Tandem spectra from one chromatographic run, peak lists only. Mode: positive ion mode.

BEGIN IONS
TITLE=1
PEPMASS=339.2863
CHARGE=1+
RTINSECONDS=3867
95.091 183
97.134 115
109.087 159
111.122 90
121.041 156
123.063 68
125.060 47
135.067 247
137.136 65
149.089 181
151.121 77
153.089 59
163.115 116
165.168 66
177.146 76
181.191 37
191.140 78
195.170 47
240.248 47
247.214 473
265.222 999
266.203 44
283.233 52
303.274 302
304.333 212
321.298 607
322.308 476
339.282 452
END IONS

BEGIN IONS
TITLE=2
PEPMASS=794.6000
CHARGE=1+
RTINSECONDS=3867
184.017 697
184.885 31
264.279 21
493.435 105
494.445 205
495.449 295
507.520 20
509.480 44
521.468 388
522.475 413
523.477 999
535.559 117
537.496 72
547.583 48
548.514 176
549.501 457
550.502 67
551.523 174
576.521 80
577.539 133
604.546 35
605.587 84
614.693 46
653.570 490
735.576 205
776.771 39
777.712 193
END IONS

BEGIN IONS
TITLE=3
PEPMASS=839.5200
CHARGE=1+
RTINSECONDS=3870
183.993 38
235.832 24
339.980 124
340.962 59
341.947 70
445.459 448
446.479 413
447.477 470
463.470 960
464.490 776
465.491 999
551.598 32
565.506 64
566.503 41
653.578 60
654.562 367
658.695 167
659.652 108
676.655 71
677.747 45
779.632 190
780.676 219
820.764 29
821.586 104
822.566 269
END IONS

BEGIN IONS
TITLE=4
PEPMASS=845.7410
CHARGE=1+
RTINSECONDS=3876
184.005 999
185.045 63
236.034 25
459.361 24
505.350 26
507.269 45
522.517 37
545.553 24
546.569 41
547.535 37
548.514 92
563.401 28
573.517 65
574.511 207
575.542 39
576.538 57
590.653 22
602.532 25
660.629 158
704.853 29
719.509 99
721.767 22
731.582 31
786.588 47
787.639 25
813.741 21
827.724 191
828.717 166
END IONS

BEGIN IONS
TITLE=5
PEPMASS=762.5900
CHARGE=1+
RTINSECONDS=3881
184.016 999
185.007 267
185.988 118
378.315 34
577.545 324
621.609 41
END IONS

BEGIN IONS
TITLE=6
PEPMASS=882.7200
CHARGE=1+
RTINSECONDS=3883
183.996 999
185.044 56
197.073 51
283.027 185
286.908 111
535.498 245
536.488 146
537.442 180
580.566 58
583.566 49
600.534 92
601.766 102
611.577 97
621.538 131
622.576 544
623.608 315
625.597 89
637.698 49
699.631 68
741.810 47
795.615 138
796.441 62
797.788 55
823.668 269
847.849 75
864.026 46
864.813 176
865.805 642
END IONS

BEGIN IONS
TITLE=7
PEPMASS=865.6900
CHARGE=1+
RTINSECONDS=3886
197.029 827
198.010 499
491.525 95
509.360 97
604.473 92
605.549 89
612.596 105
613.674 145
655.625 129
667.767 136
668.727 139
669.684 397
680.671 114
681.711 147
715.654 117
729.686 96
734.720 102
741.589 188
755.699 122
769.627 182
780.698 117
783.620 402
795.693 135
806.663 999
809.639 119
833.708 688
834.714 301
847.683 459
END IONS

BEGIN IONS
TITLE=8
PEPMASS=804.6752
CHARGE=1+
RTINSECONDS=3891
184.024 999
185.189 20
385.256 20
420.429 39
522.545 96
533.555 32
540.650 24
547.535 21
549.586 33
605.583 350
619.599 60
621.601 22
663.663 46
745.497 101
746.546 42
786.748 96
787.681 33
END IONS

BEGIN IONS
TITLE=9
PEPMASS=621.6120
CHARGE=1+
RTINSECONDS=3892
113.136 219
127.116 147
141.137 247
155.133 258
169.123 359
183.191 256
197.118 344
211.193 444
225.210 457
239.193 426
253.246 270
263.288 54
267.313 58
281.293 159
297.239 380
309.298 560
337.347 140
339.273 66
347.419 620
365.381 999
393.425 62
565.499 209
577.578 69
585.852 75
591.728 65
603.559 551
604.582 182
613.325 55
END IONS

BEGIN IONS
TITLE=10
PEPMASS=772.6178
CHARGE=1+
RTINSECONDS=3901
184.012 999
185.163 23
433.295 25
459.302 22
460.300 27
504.391 33
578.633 23
631.560 254
713.506 30
729.522 107
730.591 24
754.465 38
END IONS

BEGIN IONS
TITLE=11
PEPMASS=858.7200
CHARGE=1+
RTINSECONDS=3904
184.015 999
184.944 73
282.991 144
561.508 34
577.591 76
594.531 23
599.574 78
673.619 55
675.711 20
696.697 99
717.705 112
771.653 40
799.630 35
840.914 43
841.777 115
END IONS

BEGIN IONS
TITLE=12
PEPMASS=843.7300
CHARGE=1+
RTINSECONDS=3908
184.032 999
184.947 37
236.035 25
392.242 72
393.338 57
420.386 30
452.473 29
459.286 169
460.237 37
476.488 22
477.487 30
487.325 35
505.271 366
506.271 73
523.622 71
524.512 134
570.561 28
577.729 22
578.561 48
598.570 27
658.629 64
681.719 32
728.752 22
783.629 26
784.591 87
785.674 95
825.712 444
826.722 163
END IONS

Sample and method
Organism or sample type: Homo sapiens
MS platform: LTQ Orbitrap Velos
Preparation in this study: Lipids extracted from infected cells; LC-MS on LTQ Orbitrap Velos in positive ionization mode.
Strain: 2B4
Dose: MOI 5
Material: cells
Method: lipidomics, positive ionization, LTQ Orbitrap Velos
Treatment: mock infection
Time: 72 h post-infection
Study: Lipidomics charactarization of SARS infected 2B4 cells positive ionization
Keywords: proteomics
